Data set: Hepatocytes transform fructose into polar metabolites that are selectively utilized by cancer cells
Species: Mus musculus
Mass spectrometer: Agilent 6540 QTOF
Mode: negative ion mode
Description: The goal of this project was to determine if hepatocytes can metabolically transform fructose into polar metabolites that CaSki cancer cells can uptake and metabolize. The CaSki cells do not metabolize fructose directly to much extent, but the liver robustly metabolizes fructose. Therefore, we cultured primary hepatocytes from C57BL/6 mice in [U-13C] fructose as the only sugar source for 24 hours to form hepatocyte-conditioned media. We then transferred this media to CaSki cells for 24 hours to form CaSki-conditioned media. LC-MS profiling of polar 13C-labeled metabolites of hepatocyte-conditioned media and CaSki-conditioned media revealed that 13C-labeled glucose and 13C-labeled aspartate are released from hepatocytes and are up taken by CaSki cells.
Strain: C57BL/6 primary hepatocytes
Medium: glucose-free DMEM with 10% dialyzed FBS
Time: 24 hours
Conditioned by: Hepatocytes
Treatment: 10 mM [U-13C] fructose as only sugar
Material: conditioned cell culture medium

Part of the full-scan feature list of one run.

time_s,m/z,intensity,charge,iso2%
116,673.767,8.3e2,-,-
117,121.039,1.1e3,-,-
117,174.964,9.9e2,-,-
117,1116.638,7.0e2,1,-
117,95.061,5.8e2,-,-
118,135.950,1.0e3,-,-
118,746.748,8.7e2,-,-
119,1132.621,8.7e2,-,-
119,253.221,8.3e2,-,-
119,779.732,8.3e2,-,-
119,242.953,6.2e2,-,-
120,108.998,1.8e3,-,-
120,190.945,9.3e2,-,-
120,651.816,8.1e2,-,-
120,199.172,6.6e2,-,-
120,121.999,6.3e2,-,-
121,693.765,9.4e2,-,-
121,594.962,9.0e2,-,-
121,893.696,6.5e2,-,-
121,970.685,6.4e2,-,-
121,118.008,5.9e2,-,-
122,348.872,1.1e3,-,-
122,763.579,6.2e2,-,-
123,227.204,1.1e3,-,-
123,832.711,7.0e2,-,-
123,330.984,6.7e2,-,-
123,59.013,6.6e2,-,-
123,104.045,6.0e2,-,-
124,388.972,1.1e3,-,-
124,649.809,8.9e2,-,-
124,111.000,8.8e2,-,-
124,241.219,8.3e2,-,-
125,115.075,1.2e3,-,-
125,280.988,1.1e3,-,-
125,157.122,1.0e3,-,-
125,281.249,9.0e2,-,-
125,143.109,8.6e2,-,-
126,121.042,1.4e3,-,-
126,230.985,1.2e3,-,-
126,240.927,6.9e2,-,-
127,91.023,1.7e3,-,-
127,325.188,1.5e3,-,-
127,238.930,1.3e3,-,-
127,72.970,9.9e2,-,-
127,417.846,9.3e2,-,-
127,1068.614,7.4e2,-,-
128,324.981,1.7e3,-,-
128,138.944,1.7e3,-,-
128,90.019,1.6e3,-,-
128,1052.638,1.5e3,-,-
128,311.172,1.3e3,-,-
128,640.781,9.1e2,-,-
128,620.787,8.7e2,-,-
129,288.898,1.4e3,-,-
129,944.942,1.2e3,-,-
129,500.830,1.1e3,-,-
129,1030.653,1.0e3,-,-
129,229.939,9.8e2,-,-
129,786.806,9.3e2,-,-
129,844.957,8.6e2,-,-
129,297.154,7.3e2,-,-
130,145.981,1.9e3,-,-
130,798.893,1.8e3,-,-
130,441.436,1.8e3,-,-
130,472.814,1.7e3,-,-
130,200.946,1.6e3,-,-
130,538.961,1.6e3,-,-
130,189.946,1.6e3,-,-
130,650.824,1.5e3,-,-
130,627.865,1.5e3,-,-
130,98.968,1.4e3,-,-
130,246.909,1.3e3,-,-
130,725.852,1.3e3,-,-
130,490.968,1.2e3,-,-
130,584.364,1.1e3,-,-
130,118.006,1.1e3,-,-
130,699.607,1.1e3,-,-
130,694.958,1.1e3,-,-
130,458.839,1.1e3,-,-
130,578.777,1.1e3,-,-
130,994.941,1.1e3,-,-
130,894.964,9.6e2,-,-
130,339.200,9.3e2,-,-
131,237.128,1.6e3,-,-
131,294.183,1.3e3,-,-
131,123.993,1.0e3,-,-
131,168.970,9.8e2,-,-
131,57.080,7.8e2,-,-
132,438.970,1.3e3,-,-
132,185.080,1.2e3,-,-
132,238.113,7.4e2,-,-
133,58.031,1.5e3,-,-
133,238.979,9.1e2,-,-
134,374.091,1.5e3,-,-
134,501.032,1.5e3,-,-
135,146.983,1.1e3,-,-
135,606.996,9.9e2,-,-
135,381.126,9.7e2,-,-
135,707.187,9.2e2,-,-
136,127.002,1.5e3,-,-
136,477.011,1.1e3,-,-
136,214.835,9.2e2,-,-
136,544.975,8.1e2,-,-
136,170.996,7.4e2,-,-
137,157.078,1.5e3,-,-
137,567.004,1.3e3,-,-
137,204.979,1.2e3,-,-
137,689.177,1.0e3,-,-
137,455.030,8.4e2,-,-
137,672.971,7.5e2,-,-
137,143.107,7.2e2,-,-
137,688.946,5.8e2,-,-
137,502.168,5.7e2,-,-
138,277.067,1.3e3,-,-
138,123.060,9.8e2,-,-
138,428.837,9.6e2,-,-
138,171.137,8.6e2,-,-
138,342.604,7.6e2,-,-
138,582.979,7.1e2,-,-
139,231.066,1.3e3,-,-
140,181.044,1.3e3,-,-
140,132.013,1.3e3,-,-
140,95.059,7.8e2,-,-
141,946.676,1.2e3,-,-
141,253.220,8.7e2,-,-
141,628.774,8.6e2,-,-
141,157.125,8.6e2,-,-
142,212.837,9.2e2,-,-
142,981.998,8.9e2,-,-
142,644.962,6.4e2,-,-
142,161.949,5.8e2,-,-
143,408.114,1.3e3,-,-
143,146.979,1.3e3,-,-
143,241.221,9.3e2,-,-
144,408.108,1.3e3,-,-
144,168.967,9.2e2,-,-
144,322.086,7.0e2,-,-
144,500.821,5.7e2,-,-
144,694.965,5.6e2,-,-
145,262.069,2.0e3,-,-
145,482.353,1.6e3,1,-
145,824.733,9.0e2,-,-
145,424.980,6.0e2,-,-
146,206.946,8.0e2,-,-
146,189.943,7.8e2,-,-
146,107.934,6.3e2,-,-
146,291.099,6.2e2,-,-
147,347.887,8.0e2,-,-
147,1052.639,7.2e2,-,-
148,227.204,9.1e2,-,-
148,490.963,7.2e2,-,-
148,237.128,6.2e2,-,-
148,180.991,5.8e2,-,-
149,840.700,9.9e2,-,-
149,930.692,8.1e2,-,-
149,381.202,6.0e2,-,-
149,734.738,6.0e2,-,-
149,681.750,5.6e2,-,-
151,146.978,1.2e3,-,-
151,143.032,6.0e2,-,-
151,1068.607,5.8e2,-,-
151,340.986,5.6e2,-,-
152,145.075,1.6e3,-,-
152,400.112,1.3e3,-,-
152,92.116,1.3e3,-,-
152,328.907,1.1e3,-,-
152,472.809,6.2e2,-,-
152,366.846,6.0e2,-,-
152,261.111,5.9e2,-,-
152,176.844,5.6e2,-,-
153,172.961,9.2e2,-,-
153,594.966,8.0e2,-,-
153,856.684,6.8e2,-,-
153,256.102,6.2e2,-,-
154,281.112,1.4e3,-,-
154,230.987,1.1e3,-,-
154,212.837,7.4e2,-,-
154,98.963,6.8e2,-,-
154,206.050,6.5e2,-,-
155,111.021,1.6e3,-,-
155,311.169,8.5e2,-,-
155,461.908,7.2e2,-,-
155,191.006,6.7e2,-,-
155,330.908,5.8e2,-,-
155,158.992,5.8e2,-,-
155,538.782,5.7e2,-,-
155,944.949,5.7e2,-,-
156,255.094,1.9e3,-,-
156,457.070,1.3e3,-,-
156,168.964,9.9e2,-,-
156,203.868,7.8e2,-,-
156,175.551,6.5e2,-,-
157,544.973,1.0e3,-,-
157,644.964,8.1e2,-,-
157,523.016,7.4e2,-,-
157,388.973,7.0e2,-,-
157,199.175,5.7e2,-,-
158,501.037,1.8e3,-,-
158,201.061,1.7e3,-,-
158,703.223,1.1e3,-,-
